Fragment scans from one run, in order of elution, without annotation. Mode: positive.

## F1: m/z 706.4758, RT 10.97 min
add_peak(117.089, 1);
add_peak(123.040, 1);
add_peak(175.132, 1);
add_peak(255.118, 1);
add_peak(329.155, 1);
add_peak(351.218, 1);
add_peak(380.242, 1);
add_peak(380.743, 1);
add_peak(389.247, 1);
add_peak(409.262, 2);
add_peak(438.283, 2);
add_peak(438.784, 1);
add_peak(447.290, 2);
add_peak(467.303, 1);
add_peak(496.323, 1);
add_peak(496.824, 1);
add_peak(505.330, 1);
add_peak(525.345, 1);
add_peak(563.372, 1);
add_peak(621.415, 1);
add_peak(679.454, 1);
add_peak(706.475, 100)

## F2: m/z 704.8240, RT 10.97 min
add_peak(117.089, 46);
add_peak(123.040, 60);
add_peak(195.099, 38);
add_peak(255.120, 52);
add_peak(329.154, 38);
add_peak(380.242, 61);
add_peak(385.181, 41);
add_peak(389.249, 58);
add_peak(409.265, 95);
add_peak(438.283, 99);
add_peak(438.785, 38);
add_peak(447.289, 100);
add_peak(467.303, 98);
add_peak(467.808, 53);
add_peak(496.324, 87);
add_peak(505.332, 71);
add_peak(525.348, 54);
add_peak(554.362, 50);
add_peak(563.370, 71);
add_peak(583.390, 46);
add_peak(621.416, 62);
add_peak(679.453, 73)

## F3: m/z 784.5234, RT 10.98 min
add_peak(123.042, 2);
add_peak(124.083, 1);
add_peak(133.085, 1);
add_peak(137.056, 2);
add_peak(181.082, 1);
add_peak(195.097, 2);
add_peak(197.077, 2);
add_peak(209.075, 2);
add_peak(211.091, 1);
add_peak(237.109, 1);
add_peak(255.117, 2);
add_peak(267.118, 1);
add_peak(307.152, 1);
add_peak(311.144, 1);
add_peak(387.195, 1);
add_peak(403.190, 1);
add_peak(409.259, 1);
add_peak(410.257, 1);
add_peak(467.304, 1);
add_peak(468.299, 1);
add_peak(489.314, 1);
add_peak(784.523, 100)

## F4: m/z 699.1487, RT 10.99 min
add_peak(117.090, 54);
add_peak(123.041, 41);
add_peak(137.056, 32);
add_peak(197.077, 34);
add_peak(351.220, 37);
add_peak(380.242, 54);
add_peak(389.249, 48);
add_peak(409.263, 61);
add_peak(409.765, 39);
add_peak(438.282, 100);
add_peak(438.785, 41);
add_peak(447.289, 55);
add_peak(467.304, 85);
add_peak(467.805, 47);
add_peak(496.325, 66);
add_peak(496.829, 41);
add_peak(525.345, 40);
add_peak(563.371, 33);
add_peak(621.412, 34);
add_peak(679.453, 31);
add_peak(696.703, 47);
add_peak(696.951, 37)

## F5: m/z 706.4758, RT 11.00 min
add_peak(117.090, 1);
add_peak(175.132, 1);
add_peak(186.122, 1);
add_peak(313.196, 1);
add_peak(380.241, 2);
add_peak(389.248, 1);
add_peak(409.263, 2);
add_peak(409.765, 1);
add_peak(438.284, 2);
add_peak(438.785, 1);
add_peak(447.288, 2);
add_peak(467.305, 2);
add_peak(467.806, 1);
add_peak(496.325, 1);
add_peak(496.827, 1);
add_peak(505.333, 1);
add_peak(525.347, 1);
add_peak(554.365, 1);
add_peak(563.367, 1);
add_peak(621.411, 1);
add_peak(679.453, 1);
add_peak(706.475, 100)

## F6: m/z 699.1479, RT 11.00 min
add_peak(117.089, 48);
add_peak(123.040, 32);
add_peak(137.055, 34);
add_peak(175.131, 43);
add_peak(380.242, 70);
add_peak(389.247, 74);
add_peak(409.263, 100);
add_peak(409.764, 31);
add_peak(438.283, 98);
add_peak(438.783, 40);
add_peak(447.289, 69);
add_peak(467.305, 92);
add_peak(496.324, 81);
add_peak(496.825, 35);
add_peak(505.334, 46);
add_peak(525.346, 67);
add_peak(554.365, 32);
add_peak(563.370, 33);
add_peak(621.412, 36);
add_peak(679.452, 48);
add_peak(696.703, 35);
add_peak(697.629, 34)

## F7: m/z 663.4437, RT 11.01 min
add_peak(123.039, 6);
add_peak(181.082, 4);
add_peak(195.099, 4);
add_peak(197.076, 6);
add_peak(223.090, 3);
add_peak(255.117, 6);
add_peak(329.154, 5);
add_peak(341.150, 3);
add_peak(383.136, 9);
add_peak(439.198, 34);
add_peak(440.203, 10);
add_peak(495.261, 100);
add_peak(496.265, 29);
add_peak(497.269, 5);
add_peak(551.324, 61);
add_peak(552.325, 22);
add_peak(553.328, 4);
add_peak(607.386, 29);
add_peak(608.388, 13);
add_peak(609.394, 4);
add_peak(661.324, 4);
add_peak(663.437, 22)

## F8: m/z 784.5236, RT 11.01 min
add_peak(122.096, 1);
add_peak(123.040, 2);
add_peak(124.088, 1);
add_peak(133.085, 1);
add_peak(137.056, 1);
add_peak(181.082, 1);
add_peak(195.096, 1);
add_peak(197.077, 1);
add_peak(209.074, 1);
add_peak(237.107, 1);
add_peak(255.117, 1);
add_peak(267.116, 1);
add_peak(329.155, 1);
add_peak(385.174, 1);
add_peak(425.212, 1);
add_peak(439.275, 1);
add_peak(446.277, 1);
add_peak(497.322, 1);
add_peak(526.336, 1);
add_peak(555.354, 1);
add_peak(781.375, 1);
add_peak(784.523, 100)

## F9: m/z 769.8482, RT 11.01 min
add_peak(89.059, 1);
add_peak(123.040, 2);
add_peak(133.085, 1);
add_peak(137.056, 2);
add_peak(181.080, 1);
add_peak(191.126, 1);
add_peak(197.077, 2);
add_peak(209.076, 1);
add_peak(215.142, 1);
add_peak(223.094, 1);
add_peak(237.108, 1);
add_peak(255.118, 2);
add_peak(267.117, 1);
add_peak(295.149, 1);
add_peak(329.152, 1);
add_peak(453.289, 1);
add_peak(475.301, 1);
add_peak(533.346, 1);
add_peak(721.149, 1);
add_peak(766.250, 1);
add_peak(767.390, 1);
add_peak(769.848, 100)

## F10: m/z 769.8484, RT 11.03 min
add_peak(99.079, 1);
add_peak(123.040, 2);
add_peak(137.056, 2);
add_peak(181.084, 1);
add_peak(193.082, 1);
add_peak(195.097, 1);
add_peak(197.076, 1);
add_peak(209.076, 1);
add_peak(211.093, 1);
add_peak(237.108, 1);
add_peak(255.117, 1);
add_peak(267.119, 1);
add_peak(329.155, 1);
add_peak(438.279, 1);
add_peak(447.278, 1);
add_peak(467.303, 1);
add_peak(475.296, 1);
add_peak(753.489, 1);
add_peak(767.363, 1);
add_peak(767.493, 1);
add_peak(767.653, 1);
add_peak(769.848, 100)

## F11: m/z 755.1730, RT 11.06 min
add_peak(123.040, 2);
add_peak(137.055, 2);
add_peak(138.062, 1);
add_peak(181.083, 1);
add_peak(186.121, 1);
add_peak(195.097, 2);
add_peak(197.078, 2);
add_peak(209.080, 2);
add_peak(237.106, 1);
add_peak(255.119, 1);
add_peak(325.160, 1);
add_peak(329.154, 1);
add_peak(419.258, 1);
add_peak(424.263, 1);
add_peak(447.287, 1);
add_peak(467.302, 2);
add_peak(511.326, 1);
add_peak(706.143, 4);
add_peak(706.476, 7);
add_peak(706.810, 7);
add_peak(707.146, 2);
add_peak(755.174, 100)

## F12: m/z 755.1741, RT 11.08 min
add_peak(123.041, 2);
add_peak(133.084, 1);
add_peak(181.081, 1);
add_peak(193.081, 1);
add_peak(195.095, 1);
add_peak(197.077, 3);
add_peak(209.077, 1);
add_peak(211.091, 1);
add_peak(221.114, 1);
add_peak(223.090, 1);
add_peak(237.106, 1);
add_peak(255.118, 1);
add_peak(329.158, 1);
add_peak(395.243, 1);
add_peak(419.258, 1);
add_peak(482.313, 1);
add_peak(706.137, 3);
add_peak(706.473, 4);
add_peak(706.813, 3);
add_peak(707.142, 1);
add_peak(753.346, 1);
add_peak(755.173, 100)

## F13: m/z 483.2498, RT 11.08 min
add_peak(123.040, 100);
add_peak(137.055, 32);
add_peak(165.051, 22);
add_peak(177.087, 33);
add_peak(179.066, 33);
add_peak(181.081, 36);
add_peak(193.081, 35);
add_peak(195.097, 40);
add_peak(209.076, 45);
add_peak(221.112, 29);
add_peak(223.090, 30);
add_peak(235.127, 25);
add_peak(237.108, 57);
add_peak(239.088, 22);
add_peak(251.120, 22);
add_peak(255.117, 29);
add_peak(267.120, 25);
add_peak(277.139, 23);
add_peak(293.133, 21);
add_peak(295.147, 39);
add_peak(351.173, 33);
add_peak(481.264, 32)

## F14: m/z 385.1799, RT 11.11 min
add_peak(121.061, 28);
add_peak(123.041, 76);
add_peak(125.020, 19);
add_peak(135.079, 12);
add_peak(137.056, 26);
add_peak(138.064, 11);
add_peak(165.052, 14);
add_peak(179.067, 14);
add_peak(179.101, 12);
add_peak(181.081, 33);
add_peak(183.060, 48);
add_peak(193.082, 12);
add_peak(195.097, 19);
add_peak(197.076, 39);
add_peak(209.077, 12);
add_peak(211.095, 12);
add_peak(223.094, 16);
add_peak(225.069, 14);
add_peak(237.108, 39);
add_peak(253.098, 11);
add_peak(255.117, 100);
add_peak(385.180, 13)

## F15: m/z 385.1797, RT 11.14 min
add_peak(121.061, 33);
add_peak(123.041, 58);
add_peak(123.078, 18);
add_peak(125.021, 12);
add_peak(137.055, 33);
add_peak(139.073, 12);
add_peak(165.051, 17);
add_peak(177.087, 13);
add_peak(179.067, 18);
add_peak(181.081, 46);
add_peak(183.061, 52);
add_peak(184.063, 12);
add_peak(193.081, 19);
add_peak(195.097, 18);
add_peak(197.077, 39);
add_peak(211.094, 13);
add_peak(223.093, 13);
add_peak(237.106, 29);
add_peak(253.103, 16);
add_peak(255.117, 100);
add_peak(383.201, 17);
add_peak(385.176, 21)

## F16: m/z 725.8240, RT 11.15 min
add_peak(123.041, 3);
add_peak(195.098, 2);
add_peak(197.076, 2);
add_peak(209.076, 1);
add_peak(237.105, 2);
add_peak(251.126, 1);
add_peak(255.117, 1);
add_peak(329.154, 2);
add_peak(351.220, 1);
add_peak(409.262, 3);
add_peak(438.283, 3);
add_peak(447.289, 2);
add_peak(496.327, 2);
add_peak(525.344, 2);
add_peak(621.411, 1);
add_peak(685.429, 7);
add_peak(686.437, 3);
add_peak(706.477, 2);
add_peak(706.815, 2);
add_peak(722.469, 3);
add_peak(722.717, 2);
add_peak(725.823, 100)

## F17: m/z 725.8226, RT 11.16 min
add_peak(123.040, 2);
add_peak(137.055, 2);
add_peak(181.080, 1);
add_peak(197.077, 2);
add_peak(255.119, 1);
add_peak(329.154, 2);
add_peak(389.248, 1);
add_peak(409.261, 1);
add_peak(438.283, 2);
add_peak(447.285, 2);
add_peak(467.304, 2);
add_peak(467.807, 1);
add_peak(496.330, 1);
add_peak(505.334, 1);
add_peak(525.344, 1);
add_peak(554.366, 1);
add_peak(679.452, 1);
add_peak(685.429, 4);
add_peak(686.433, 2);
add_peak(706.136, 1);
add_peak(722.474, 2);
add_peak(725.823, 100)

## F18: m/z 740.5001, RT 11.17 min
add_peak(117.091, 1);
add_peak(123.040, 3);
add_peak(137.057, 2);
add_peak(179.106, 1);
add_peak(181.082, 2);
add_peak(193.082, 2);
add_peak(195.097, 1);
add_peak(197.076, 2);
add_peak(209.077, 1);
add_peak(211.091, 1);
add_peak(237.108, 1);
add_peak(239.084, 1);
add_peak(253.104, 1);
add_peak(255.118, 2);
add_peak(271.114, 1);
add_peak(329.155, 2);
add_peak(409.262, 1);
add_peak(489.316, 1);
add_peak(607.403, 1);
add_peak(737.490, 1);
add_peak(738.462, 1);
add_peak(740.499, 100)

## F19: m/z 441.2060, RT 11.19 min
add_peak(121.061, 24);
add_peak(123.041, 100);
add_peak(137.055, 50);
add_peak(165.050, 29);
add_peak(177.087, 28);
add_peak(179.065, 49);
add_peak(179.102, 30);
add_peak(181.081, 88);
add_peak(183.061, 38);
add_peak(193.083, 40);
add_peak(195.099, 30);
add_peak(197.076, 50);
add_peak(209.078, 32);
add_peak(223.090, 32);
add_peak(235.128, 69);
add_peak(237.107, 71);
add_peak(251.125, 25);
add_peak(255.120, 52);
add_peak(267.117, 32);
add_peak(295.152, 30);
add_peak(311.142, 25);
add_peak(439.225, 40)

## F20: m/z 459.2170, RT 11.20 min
add_peak(121.062, 27);
add_peak(123.041, 100);
add_peak(137.056, 85);
add_peak(177.087, 19);
add_peak(179.067, 18);
add_peak(179.102, 23);
add_peak(181.082, 44);
add_peak(183.060, 31);
add_peak(195.097, 37);
add_peak(197.077, 49);
add_peak(209.076, 31);
add_peak(211.091, 31);
add_peak(221.113, 24);
add_peak(253.100, 18);
add_peak(253.140, 23);
add_peak(255.118, 60);
add_peak(267.119, 20);
add_peak(269.138, 26);
add_peak(313.159, 21);
add_peak(325.158, 20);
add_peak(457.325, 24);
add_peak(459.218, 22)

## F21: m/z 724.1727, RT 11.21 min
add_peak(123.040, 44);
add_peak(197.076, 44);
add_peak(255.118, 58);
add_peak(380.246, 58);
add_peak(389.251, 49);
add_peak(409.262, 85);
add_peak(409.764, 45);
add_peak(438.285, 86);
add_peak(447.287, 55);
add_peak(467.304, 74);
add_peak(467.805, 50);
add_peak(496.326, 68);
add_peak(496.825, 47);
add_peak(505.330, 63);
add_peak(525.347, 60);
add_peak(525.848, 47);
add_peak(554.363, 47);
add_peak(563.374, 48);
add_peak(621.414, 62);
add_peak(679.457, 74);
add_peak(685.431, 100);
add_peak(686.439, 46)

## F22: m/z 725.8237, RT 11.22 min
add_peak(117.090, 1);
add_peak(123.040, 1);
add_peak(175.131, 1);
add_peak(380.242, 1);
add_peak(389.250, 1);
add_peak(409.263, 2);
add_peak(438.285, 2);
add_peak(438.787, 1);
add_peak(447.289, 1);
add_peak(467.304, 2);
add_peak(467.807, 1);
add_peak(496.326, 1);
add_peak(496.829, 1);
add_peak(505.330, 1);
add_peak(525.346, 1);
add_peak(554.365, 1);
add_peak(563.371, 1);
add_peak(621.415, 1);
add_peak(679.456, 1);
add_peak(685.430, 1);
add_peak(686.434, 1);
add_peak(725.823, 100)

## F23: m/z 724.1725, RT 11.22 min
add_peak(123.041, 44);
add_peak(186.123, 31);
add_peak(329.154, 31);
add_peak(380.245, 37);
add_peak(389.246, 55);
add_peak(409.263, 70);
add_peak(409.765, 37);
add_peak(438.282, 100);
add_peak(438.786, 54);
add_peak(447.288, 65);
add_peak(467.306, 95);
add_peak(467.806, 56);
add_peak(496.325, 71);
add_peak(505.332, 56);
add_peak(525.346, 59);
add_peak(554.366, 52);
add_peak(563.372, 31);
add_peak(583.382, 31);
add_peak(621.410, 35);
add_peak(679.453, 59);
add_peak(685.427, 89);
add_peak(686.436, 31)

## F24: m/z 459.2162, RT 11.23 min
add_peak(121.061, 22);
add_peak(123.041, 100);
add_peak(137.057, 51);
add_peak(179.067, 15);
add_peak(179.104, 17);
add_peak(181.082, 46);
add_peak(183.061, 46);
add_peak(195.098, 22);
add_peak(197.076, 42);
add_peak(209.077, 12);
add_peak(211.093, 14);
add_peak(237.108, 17);
add_peak(251.123, 15);
add_peak(253.102, 13);
add_peak(253.138, 15);
add_peak(255.119, 53);
add_peak(269.134, 28);
add_peak(309.163, 14);
add_peak(329.153, 16);
add_peak(403.283, 16);
add_peak(457.237, 17);
add_peak(457.334, 25)

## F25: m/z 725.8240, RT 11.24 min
add_peak(117.090, 1);
add_peak(123.041, 1);
add_peak(175.131, 1);
add_peak(380.243, 1);
add_peak(389.250, 1);
add_peak(409.264, 1);
add_peak(409.766, 1);
add_peak(438.284, 2);
add_peak(447.288, 1);
add_peak(467.306, 2);
add_peak(467.806, 1);
add_peak(496.325, 2);
add_peak(496.828, 1);
add_peak(505.331, 1);
add_peak(525.349, 1);
add_peak(525.846, 1);
add_peak(554.367, 1);
add_peak(583.385, 1);
add_peak(621.416, 1);
add_peak(679.453, 1);
add_peak(685.431, 1);
add_peak(725.824, 100)

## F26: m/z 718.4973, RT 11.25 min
add_peak(117.090, 55);
add_peak(123.041, 45);
add_peak(175.131, 34);
add_peak(197.076, 28);
add_peak(351.222, 29);
add_peak(371.238, 30);
add_peak(380.242, 61);
add_peak(389.249, 43);
add_peak(409.264, 100);
add_peak(409.765, 44);
add_peak(438.284, 96);
add_peak(438.785, 43);
add_peak(447.288, 74);
add_peak(467.304, 100);
add_peak(467.806, 44);
add_peak(496.324, 71);
add_peak(496.829, 29);
add_peak(525.347, 56);
add_peak(525.849, 29);
add_peak(554.367, 29);
add_peak(621.410, 29);
add_peak(679.456, 33)

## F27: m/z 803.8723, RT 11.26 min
add_peak(123.040, 2);
add_peak(181.082, 2);
add_peak(195.096, 2);
add_peak(197.077, 2);
add_peak(209.078, 2);
add_peak(211.093, 2);
add_peak(237.108, 1);
add_peak(255.114, 2);
add_peak(329.155, 2);
add_peak(380.240, 1);
add_peak(385.178, 2);
add_peak(387.200, 1);
add_peak(411.201, 1);
add_peak(439.276, 1);
add_peak(443.223, 2);
add_peak(497.313, 1);
add_peak(613.403, 1);
add_peak(725.484, 2);
add_peak(737.497, 1);
add_peak(800.507, 1);
add_peak(800.634, 1);
add_peak(803.872, 100)

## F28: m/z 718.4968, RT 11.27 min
add_peak(117.091, 43);
add_peak(123.041, 34);
add_peak(175.131, 31);
add_peak(211.090, 31);
add_peak(313.195, 31);
add_peak(351.222, 40);
add_peak(380.242, 59);
add_peak(389.250, 63);
add_peak(409.263, 99);
add_peak(438.283, 100);
add_peak(438.785, 49);
add_peak(447.288, 58);
add_peak(467.306, 100);
add_peak(467.808, 40);
add_peak(496.324, 82);
add_peak(496.826, 41);
add_peak(505.334, 42);
add_peak(525.345, 73);
add_peak(525.847, 42);
add_peak(554.367, 50);
add_peak(563.372, 34);
add_peak(583.388, 32)

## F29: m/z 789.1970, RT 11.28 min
add_peak(123.040, 2);
add_peak(137.056, 2);
add_peak(179.068, 1);
add_peak(181.083, 2);
add_peak(195.100, 1);
add_peak(197.076, 2);
add_peak(209.076, 1);
add_peak(235.127, 1);
add_peak(237.109, 1);
add_peak(255.118, 2);
add_peak(295.145, 1);
add_peak(311.143, 1);
add_peak(329.156, 1);
add_peak(385.178, 1);
add_peak(443.220, 1);
add_peak(725.485, 1);
add_peak(725.825, 1);
add_peak(740.159, 1);
add_peak(740.506, 1);
add_peak(740.825, 1);
add_peak(785.642, 1);
add_peak(789.198, 100)

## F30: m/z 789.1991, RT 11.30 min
add_peak(123.041, 2);
add_peak(137.058, 1);
add_peak(181.081, 2);
add_peak(193.081, 1);
add_peak(197.076, 2);
add_peak(209.078, 2);
add_peak(223.091, 1);
add_peak(237.106, 1);
add_peak(255.118, 2);
add_peak(269.137, 1);
add_peak(271.115, 1);
add_peak(329.157, 1);
add_peak(367.168, 1);
add_peak(443.222, 1);
add_peak(446.785, 1);
add_peak(475.301, 1);
add_peak(504.320, 1);
add_peak(583.382, 1);
add_peak(725.818, 2);
add_peak(726.154, 1);
add_peak(787.366, 1);
add_peak(789.197, 100)

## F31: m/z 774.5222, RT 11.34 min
add_peak(123.041, 3);
add_peak(137.056, 1);
add_peak(181.082, 2);
add_peak(195.097, 1);
add_peak(197.076, 2);
add_peak(209.077, 1);
add_peak(211.090, 2);
add_peak(255.118, 1);
add_peak(267.119, 2);
add_peak(269.135, 1);
add_peak(329.156, 2);
add_peak(357.149, 1);
add_peak(403.188, 2);
add_peak(415.195, 1);
add_peak(598.397, 1);
add_peak(725.489, 5);
add_peak(725.826, 7);
add_peak(726.154, 5);
add_peak(726.490, 2);
add_peak(726.823, 1);
add_peak(771.666, 1);
add_peak(774.521, 100)

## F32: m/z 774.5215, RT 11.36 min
add_peak(123.041, 3);
add_peak(137.058, 2);
add_peak(181.084, 1);
add_peak(197.076, 2);
add_peak(209.078, 2);
add_peak(211.090, 1);
add_peak(223.090, 1);
add_peak(237.109, 1);
add_peak(255.116, 2);
add_peak(271.113, 1);
add_peak(329.154, 1);
add_peak(341.157, 1);
add_peak(395.247, 2);
add_peak(415.196, 1);
add_peak(511.334, 1);
add_peak(540.354, 1);
add_peak(725.490, 3);
add_peak(725.823, 4);
add_peak(726.156, 3);
add_peak(726.489, 1);
add_peak(771.390, 1);
add_peak(774.523, 100)

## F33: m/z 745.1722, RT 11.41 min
add_peak(123.041, 3);
add_peak(137.057, 1);
add_peak(181.084, 1);
add_peak(183.062, 1);
add_peak(193.082, 1);
add_peak(197.077, 2);
add_peak(209.077, 2);
add_peak(237.105, 1);
add_peak(255.119, 2);
add_peak(329.157, 1);
add_peak(387.199, 1);
add_peak(409.263, 2);
add_peak(438.288, 2);
add_peak(447.292, 1);
add_peak(467.307, 3);
add_peak(496.325, 2);
add_peak(496.826, 1);
add_peak(525.348, 2);
add_peak(554.367, 1);
add_peak(725.492, 1);
add_peak(725.830, 1);
add_peak(745.173, 100)

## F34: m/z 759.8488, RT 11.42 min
add_peak(123.041, 3);
add_peak(137.055, 2);
add_peak(181.081, 2);
add_peak(193.081, 2);
add_peak(197.077, 3);
add_peak(207.097, 1);
add_peak(209.079, 3);
add_peak(211.093, 1);
add_peak(237.111, 2);
add_peak(253.106, 1);
add_peak(255.120, 2);
add_peak(267.119, 2);
add_peak(269.134, 1);
add_peak(329.155, 2);
add_peak(385.181, 2);
add_peak(387.199, 1);
add_peak(403.191, 2);
add_peak(409.262, 1);
add_peak(455.215, 1);
add_peak(496.325, 1);
add_peak(757.391, 2);
add_peak(759.847, 100)

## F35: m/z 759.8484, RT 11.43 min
add_peak(123.041, 3);
add_peak(137.056, 3);
add_peak(179.068, 2);
add_peak(181.081, 2);
add_peak(195.097, 1);
add_peak(197.076, 3);
add_peak(209.078, 2);
add_peak(211.092, 2);
add_peak(237.109, 2);
add_peak(251.123, 1);
add_peak(253.101, 2);
add_peak(255.117, 3);
add_peak(329.156, 2);
add_peak(381.184, 1);
add_peak(399.197, 2);
add_peak(460.301, 1);
add_peak(496.324, 1);
add_peak(525.349, 1);
add_peak(547.359, 1);
add_peak(757.394, 1);
add_peak(757.673, 1);
add_peak(759.848, 100)

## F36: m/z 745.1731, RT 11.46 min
add_peak(117.091, 1);
add_peak(123.041, 1);
add_peak(197.078, 1);
add_peak(255.120, 1);
add_peak(380.245, 1);
add_peak(389.248, 1);
add_peak(409.264, 2);
add_peak(438.286, 2);
add_peak(438.787, 1);
add_peak(447.293, 1);
add_peak(467.305, 2);
add_peak(467.806, 1);
add_peak(496.329, 1);
add_peak(496.829, 1);
add_peak(505.331, 1);
add_peak(525.346, 1);
add_peak(554.368, 1);
add_peak(563.372, 1);
add_peak(621.416, 1);
add_peak(679.457, 1);
add_peak(737.500, 1);
add_peak(745.173, 100)

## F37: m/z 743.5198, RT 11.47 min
add_peak(117.092, 46);
add_peak(123.040, 56);
add_peak(137.057, 33);
add_peak(197.076, 35);
add_peak(380.244, 53);
add_peak(409.265, 69);
add_peak(438.285, 90);
add_peak(438.786, 41);
add_peak(447.291, 56);
add_peak(467.307, 100);
add_peak(467.807, 53);
add_peak(496.324, 53);
add_peak(496.824, 36);
add_peak(505.332, 47);
add_peak(525.349, 50);
add_peak(525.851, 38);
add_peak(554.368, 57);
add_peak(563.372, 40);
add_peak(583.391, 35);
add_peak(621.417, 54);
add_peak(679.459, 52);
add_peak(737.499, 61)

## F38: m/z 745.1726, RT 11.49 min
add_peak(117.091, 1);
add_peak(255.119, 1);
add_peak(329.154, 1);
add_peak(380.244, 1);
add_peak(389.250, 1);
add_peak(409.265, 1);
add_peak(438.285, 1);
add_peak(447.291, 1);
add_peak(467.308, 2);
add_peak(467.807, 1);
add_peak(496.327, 1);
add_peak(496.831, 1);
add_peak(505.333, 1);
add_peak(525.347, 1);
add_peak(554.369, 1);
add_peak(563.375, 1);
add_peak(583.391, 1);
add_peak(583.891, 1);
add_peak(621.418, 1);
add_peak(679.459, 1);
add_peak(737.500, 1);
add_peak(745.174, 100)

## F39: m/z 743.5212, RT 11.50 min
add_peak(123.041, 64);
add_peak(380.245, 66);
add_peak(389.247, 58);
add_peak(409.265, 84);
add_peak(409.765, 32);
add_peak(438.287, 100);
add_peak(438.788, 51);
add_peak(447.290, 60);
add_peak(467.308, 94);
add_peak(467.805, 59);
add_peak(496.329, 83);
add_peak(496.828, 39);
add_peak(505.333, 46);
add_peak(525.345, 68);
add_peak(554.370, 49);
add_peak(554.870, 41);
add_peak(563.370, 35);
add_peak(583.388, 38);
add_peak(621.410, 36);
add_peak(679.456, 52);
add_peak(737.502, 66);
add_peak(738.498, 34)

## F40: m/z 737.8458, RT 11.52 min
add_peak(117.091, 34);
add_peak(123.040, 41);
add_peak(197.078, 46);
add_peak(313.199, 34);
add_peak(351.224, 28);
add_peak(380.244, 72);
add_peak(389.249, 55);
add_peak(409.265, 84);
add_peak(409.765, 34);
add_peak(438.283, 100);
add_peak(438.789, 32);
add_peak(447.291, 52);
add_peak(467.307, 84);
add_peak(467.806, 48);
add_peak(496.327, 74);
add_peak(496.828, 46);
add_peak(505.333, 40);
add_peak(525.348, 51);
add_peak(525.849, 32);
add_peak(554.372, 45);
add_peak(583.388, 32);
add_peak(621.419, 38)

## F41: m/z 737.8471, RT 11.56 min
add_peak(117.090, 25);
add_peak(123.041, 41);
add_peak(186.123, 25);
add_peak(313.200, 35);
add_peak(351.227, 35);
add_peak(380.244, 55);
add_peak(389.250, 33);
add_peak(409.265, 72);
add_peak(438.289, 100);
add_peak(438.789, 30);
add_peak(447.294, 45);
add_peak(467.306, 67);
add_peak(467.808, 46);
add_peak(496.328, 68);
add_peak(496.831, 43);
add_peak(505.333, 31);
add_peak(525.349, 51);
add_peak(525.849, 41);
add_peak(554.367, 41);
add_peak(563.379, 32);
add_peak(583.391, 34);
add_peak(621.417, 25)

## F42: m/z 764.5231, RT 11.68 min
add_peak(117.091, 1);
add_peak(123.041, 3);
add_peak(137.057, 2);
add_peak(181.083, 2);
add_peak(193.084, 1);
add_peak(197.079, 2);
add_peak(237.107, 1);
add_peak(255.120, 3);
add_peak(329.158, 2);
add_peak(369.189, 1);
add_peak(380.245, 1);
add_peak(385.185, 1);
add_peak(387.200, 2);
add_peak(403.191, 1);
add_peak(409.263, 1);
add_peak(461.230, 1);
add_peak(467.306, 2);
add_peak(525.352, 1);
add_peak(525.854, 1);
add_peak(744.840, 2);
add_peak(745.176, 2);
add_peak(764.525, 100)

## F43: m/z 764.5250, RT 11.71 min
add_peak(123.042, 1);
add_peak(181.085, 1);
add_peak(195.101, 1);
add_peak(197.079, 1);
add_peak(255.122, 1);
add_peak(329.156, 1);
add_peak(380.244, 1);
add_peak(403.195, 1);
add_peak(409.267, 2);
add_peak(438.288, 2);
add_peak(447.294, 2);
add_peak(467.310, 2);
add_peak(467.812, 1);
add_peak(496.331, 2);
add_peak(525.357, 1);
add_peak(554.376, 1);
add_peak(583.389, 1);
add_peak(621.416, 1);
add_peak(679.465, 1);
add_peak(737.500, 1);
add_peak(745.174, 1);
add_peak(764.526, 100)

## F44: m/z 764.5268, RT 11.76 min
add_peak(117.092, 1);
add_peak(123.042, 1);
add_peak(186.124, 1);
add_peak(255.121, 1);
add_peak(380.248, 1);
add_peak(387.200, 1);
add_peak(389.251, 1);
add_peak(409.268, 1);
add_peak(438.290, 2);
add_peak(438.792, 1);
add_peak(447.297, 1);
add_peak(467.311, 2);
add_peak(467.812, 1);
add_peak(496.331, 2);
add_peak(496.833, 1);
add_peak(525.352, 1);
add_peak(525.855, 1);
add_peak(554.372, 1);
add_peak(621.419, 1);
add_peak(679.462, 1);
add_peak(737.505, 1);
add_peak(764.526, 100)

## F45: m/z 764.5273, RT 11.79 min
add_peak(117.092, 1);
add_peak(123.042, 1);
add_peak(197.079, 1);
add_peak(209.079, 1);
add_peak(380.247, 1);
add_peak(389.250, 1);
add_peak(409.267, 1);
add_peak(409.770, 1);
add_peak(438.289, 2);
add_peak(438.791, 1);
add_peak(447.294, 1);
add_peak(467.311, 2);
add_peak(467.815, 1);
add_peak(496.331, 2);
add_peak(496.834, 1);
add_peak(525.353, 1);
add_peak(525.855, 1);
add_peak(554.373, 1);
add_peak(583.393, 1);
add_peak(679.460, 1);
add_peak(737.503, 1);
add_peak(764.527, 100)

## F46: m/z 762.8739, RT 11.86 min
add_peak(123.042, 25);
add_peak(237.111, 23);
add_peak(380.245, 37);
add_peak(389.253, 37);
add_peak(409.269, 52);
add_peak(409.773, 30);
add_peak(438.289, 63);
add_peak(438.789, 34);
add_peak(447.293, 31);
add_peak(467.311, 100);
add_peak(467.813, 36);
add_peak(496.331, 39);
add_peak(496.835, 26);
add_peak(505.336, 25);
add_peak(525.353, 34);
add_peak(525.851, 30);
add_peak(554.374, 39);
add_peak(583.391, 28);
add_peak(583.897, 31);
add_peak(621.423, 26);
add_peak(679.459, 22);
add_peak(737.504, 34)

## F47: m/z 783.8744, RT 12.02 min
add_peak(123.042, 3);
add_peak(137.058, 1);
add_peak(193.085, 1);
add_peak(197.078, 1);
add_peak(211.094, 1);
add_peak(237.109, 1);
add_peak(253.105, 1);
add_peak(255.122, 1);
add_peak(329.157, 1);
add_peak(385.184, 1);
add_peak(387.198, 1);
add_peak(403.197, 1);
add_peak(438.289, 1);
add_peak(467.311, 1);
add_peak(496.328, 1);
add_peak(525.348, 1);
add_peak(554.379, 1);
add_peak(554.871, 1);
add_peak(737.500, 1);
add_peak(764.525, 1);
add_peak(781.405, 1);
add_peak(783.875, 100)

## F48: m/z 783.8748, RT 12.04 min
add_peak(123.042, 2);
add_peak(137.057, 1);
add_peak(181.083, 1);
add_peak(197.080, 1);
add_peak(209.081, 1);
add_peak(211.094, 1);
add_peak(237.112, 1);
add_peak(255.124, 1);
add_peak(409.268, 2);
add_peak(409.768, 1);
add_peak(438.292, 1);
add_peak(467.309, 2);
add_peak(496.330, 1);
add_peak(496.833, 1);
add_peak(525.355, 1);
add_peak(525.854, 1);
add_peak(554.373, 1);
add_peak(612.414, 1);
add_peak(621.425, 1);
add_peak(737.506, 1);
add_peak(781.415, 1);
add_peak(783.874, 100)

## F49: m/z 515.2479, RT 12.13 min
add_peak(123.042, 100);
add_peak(137.058, 31);
add_peak(179.070, 27);
add_peak(181.083, 57);
add_peak(183.063, 21);
add_peak(193.083, 32);
add_peak(195.100, 28);
add_peak(197.079, 72);
add_peak(209.078, 50);
add_peak(221.117, 20);
add_peak(235.130, 22);
add_peak(237.108, 34);
add_peak(251.124, 21);
add_peak(255.121, 44);
add_peak(256.262, 27);
add_peak(267.121, 34);
add_peak(271.115, 26);
add_peak(283.264, 26);
add_peak(325.161, 26);
add_peak(512.506, 24);
add_peak(513.269, 32);
add_peak(515.249, 27)

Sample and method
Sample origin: Mus musculus
Acquired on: maXis
Preparation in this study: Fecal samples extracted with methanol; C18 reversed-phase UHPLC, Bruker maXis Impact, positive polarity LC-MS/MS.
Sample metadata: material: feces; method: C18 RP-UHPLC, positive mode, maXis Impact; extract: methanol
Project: SEED Mouse Fecal
Accession: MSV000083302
